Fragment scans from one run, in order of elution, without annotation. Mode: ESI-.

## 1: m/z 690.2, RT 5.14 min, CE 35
Vs (50-100%)	644.0
M (5-20%)	642.7
W (0-5%)	623.0, 644.9

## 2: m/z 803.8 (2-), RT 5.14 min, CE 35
Vs (50-100%)	755.8, 756.8
S (20-50%)	656.1, 657.0, 657.8, 728.3, 758.0, 778.9, 780.2
M (5-20%)	649.1, 706.9, 729.8, 734.7, 736.0

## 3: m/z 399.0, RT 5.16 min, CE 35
Vs (50-100%)	171.0
S (20-50%)	244.9, 339.9
M (5-20%)	153.0, 154.0, 227.0, 307.0, 352.0, 353.0
W (0-5%)	172.0, 301.0, 331.0, 340.9, 342.0

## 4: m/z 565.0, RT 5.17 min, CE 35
Vs (50-100%)	323.0
M (5-20%)	324.0
W (0-5%)	210.9, 402.9

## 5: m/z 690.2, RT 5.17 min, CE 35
Vs (50-100%)	644.1
M (5-20%)	516.1, 642.8
W (0-5%)	502.8, 534.9, 544.9, 641.9, 644.9

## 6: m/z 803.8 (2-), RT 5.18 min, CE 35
Vs (50-100%)	627.8, 639.3, 647.0, 648.8, 656.8, 756.0, 756.8, 757.9
S (20-50%)	586.9, 628.8, 640.5, 655.9, 729.8, 735.7

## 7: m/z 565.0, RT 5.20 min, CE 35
Vs (50-100%)	322.9
M (5-20%)	323.9
W (0-5%)	211.0, 402.9

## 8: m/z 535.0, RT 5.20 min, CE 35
Vs (50-100%)	323.0
M (5-20%)	324.0
W (0-5%)	403.0

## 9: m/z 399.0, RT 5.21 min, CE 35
Vs (50-100%)	170.9
S (20-50%)	153.9, 245.0, 330.9, 339.9, 353.0
M (5-20%)	152.9, 227.0, 300.9, 307.0, 340.9, 352.0
W (0-5%)	339.0, 342.0

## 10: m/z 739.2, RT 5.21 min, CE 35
Vs (50-100%)	564.9
S (20-50%)	692.8
M (5-20%)	421.0, 516.1, 591.1, 691.7
W (0-5%)	574.7, 575.9, 592.9, 603.0, 648.8, 663.8, 679.3, 693.7

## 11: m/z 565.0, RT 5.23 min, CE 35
Vs (50-100%)	322.9
M (5-20%)	324.1
W (0-5%)	211.0, 403.0

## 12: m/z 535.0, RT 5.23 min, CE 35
Vs (50-100%)	322.9
M (5-20%)	324.0
W (0-5%)	403.0

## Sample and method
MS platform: Thermo Scientific LTQ FT
Repository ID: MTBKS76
